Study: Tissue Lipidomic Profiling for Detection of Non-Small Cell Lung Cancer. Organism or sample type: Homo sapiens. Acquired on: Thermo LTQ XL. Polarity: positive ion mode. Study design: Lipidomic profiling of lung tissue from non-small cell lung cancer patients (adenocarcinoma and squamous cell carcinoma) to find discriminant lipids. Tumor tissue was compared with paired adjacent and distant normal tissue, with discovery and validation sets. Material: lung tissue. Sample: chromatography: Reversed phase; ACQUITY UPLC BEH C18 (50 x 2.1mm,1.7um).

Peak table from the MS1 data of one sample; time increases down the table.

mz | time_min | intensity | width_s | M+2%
330.2459 | 1.25 | 2.3e6 | 9 | -
548.2952 | 1.25 | 1.0e6 | 9 | -
627.1017 | 1.25 | 9.7e5 | 7 | -
656.4522 | 1.25 | 7.8e5 | 5 | -
564.3309 | 1.25 | 7.6e5 | 9 | -
650.4386 | 1.27 | 5.5e6 | 11 | 12
513.3188 | 1.27 | 4.6e6 | 8 | -
314.3415 | 1.27 | 3.6e6 | 11 | -
495.3079 | 1.27 | 2.9e6 | 9 | -
578.3452 | 1.27 | 2.8e6 | 12 | -
562.3502 | 1.27 | 2.1e6 | 12 | -
369.3839 | 1.27 | 1.7e6 | 9 | -
453.3250 | 1.27 | 1.2e6 | 43 | -
878.5376 | 1.27 | 1.0e6 | 17 | -
760.5772 | 1.27 | 9.9e5 | 9 | -
477.2971 | 1.27 | 9.4e5 | 7 | -
804.6032 | 1.27 | 8.0e5 | 8 | -
909.6221 | 1.27 | 8.0e5 | 8 | -
676.4542 | 1.29 | 1.8e6 | 11 | -
686.4384 | 1.29 | 1.8e6 | 11 | -
583.0756 | 1.29 | 1.8e6 | 8 | -
672.5249 | 1.29 | 1.8e6 | 7 | -
860.5271 | 1.29 | 1.7e6 | 22 | -
597.7512 | 1.29 | 1.6e6 | 8 | -
466.3889 | 1.29 | 1.5e6 | 9 | -
268.2633 | 1.29 | 1.5e6 | 11 | -
466.3304 | 1.29 | 1.4e6 | 8 | -
102.1281 | 1.29 | 1.3e6 | 46 | -
716.5516 | 1.29 | 1.3e6 | 9 | -
887.6085 | 1.29 | 1.2e6 | 8 | -
865.5958 | 1.29 | 1.1e6 | 9 | -
498.3900 | 1.29 | 7.9e5 | 8 | -
357.3109 | 1.29 | 7.8e5 | 8 | -
376.3184 | 1.31 | 9.7e6 | 7 | -
300.2896 | 1.31 | 5.5e6 | 7 | -
537.1493 | 1.31 | 4.5e6 | 6 | 32
365.1053 | 1.31 | 4.5e6 | 9 | -
223.0633 | 1.31 | 2.7e6 | 6 | -
399.3946 | 1.31 | 2.4e6 | 5 | -
568.4004 | 1.31 | 2.3e6 | 7 | -
553.7252 | 1.31 | 2.1e6 | 6 | -
519.1387 | 1.31 | 1.9e6 | 6 | 29
564.3659 | 1.31 | 1.8e6 | 11 | -
678.4335 | 1.31 | 1.7e6 | 11 | -
582.2069 | 1.31 | 1.7e6 | 5 | -
530.4049 | 1.31 | 1.7e6 | 8 | -
395.3633 | 1.31 | 1.6e6 | 7 | -
355.0696 | 1.31 | 1.6e6 | 6 | -
612.4261 | 1.31 | 1.5e6 | 8 | -
429.4058 | 1.31 | 1.3e6 | 6 | -
862.5419 | 1.31 | 1.3e6 | 24 | -
319.2990 | 1.31 | 1.2e6 | 6 | -
746.4595 | 1.31 | 1.1e6 | 9 | -
494.3598 | 1.31 | 1.1e6 | 8 | -
688.4533 | 1.31 | 1.1e6 | 9 | -
392.2924 | 1.31 | 1.1e6 | 6 | -
490.3288 | 1.31 | 9.1e5 | 8 | -
435.3946 | 1.31 | 8.6e5 | 6 | -
380.3519 | 1.31 | 8.5e5 | 9 | -
381.0790 | 1.31 | 7.8e5 | 11 | -
642.5143 | 1.31 | 7.0e5 | 8 | -
391.3417 | 1.33 | 2.3e6 | 6 | -
628.4990 | 1.33 | 2.2e6 | 8 | -
821.5701 | 1.33 | 2.2e6 | 7 | -
539.0493 | 1.33 | 2.1e6 | 6 | -
408.3684 | 1.33 | 2.1e6 | 7 | -
843.5827 | 1.33 | 1.8e6 | 8 | -
638.4025 | 1.33 | 1.8e6 | 7 | -
604.3611 | 1.33 | 1.6e6 | 9 | -
284.3310 | 1.33 | 1.4e6 | 9 | -
588.3650 | 1.33 | 1.2e6 | 11 | -
652.3813 | 1.33 | 7.8e5 | 8 | -
370.3682 | 1.33 | 7.0e5 | 8 | -
445.1201 | 1.33 | 7.0e5 | 6 | -
777.5440 | 1.35 | 2.6e6 | 7 | -
799.5570 | 1.35 | 2.6e6 | 7 | -
524.7074 | 1.35 | 1.3e6 | 8 | -
518.3690 | 1.35 | 7.8e5 | 5 | -
598.4887 | 1.35 | 7.7e5 | 7 | -
511.5199 | 1.37 | 7.3e6 | 5 | -
755.5305 | 1.37 | 2.8e6 | 8 | -
584.4730 | 1.37 | 2.4e6 | 8 | -
326.3053 | 1.37 | 2.3e6 | 8 | -
316.3209 | 1.37 | 1.9e6 | 8 | -
544.3998 | 1.37 | 1.4e6 | 8 | -
378.3472 | 1.37 | 9.7e5 | 8 | -
614.3826 | 1.37 | 9.6e5 | 8 | -
509.6987 | 1.37 | 9.5e5 | 6 | -
457.2768 | 1.37 | 9.0e5 | 6 | -
820.4960 | 1.37 | 8.1e5 | 15 | -
554.4621 | 1.37 | 8.1e5 | 6 | -
460.4147 | 1.37 | 7.6e5 | 7 | -
537.5352 | 1.39 | 1.1e7 | 6 | 6
546.3527 | 1.39 | 9.4e6 | 9 | -
270.3154 | 1.39 | 8.7e6 | 9 | -
472.3995 | 1.39 | 6.6e6 | 9 | -
297.2898 | 1.39 | 5.7e6 | 8 | -
733.5178 | 1.39 | 2.9e6 | 7 | -
711.5042 | 1.39 | 2.7e6 | 8 | -
496.3758 | 1.39 | 2.7e6 | 10 | -
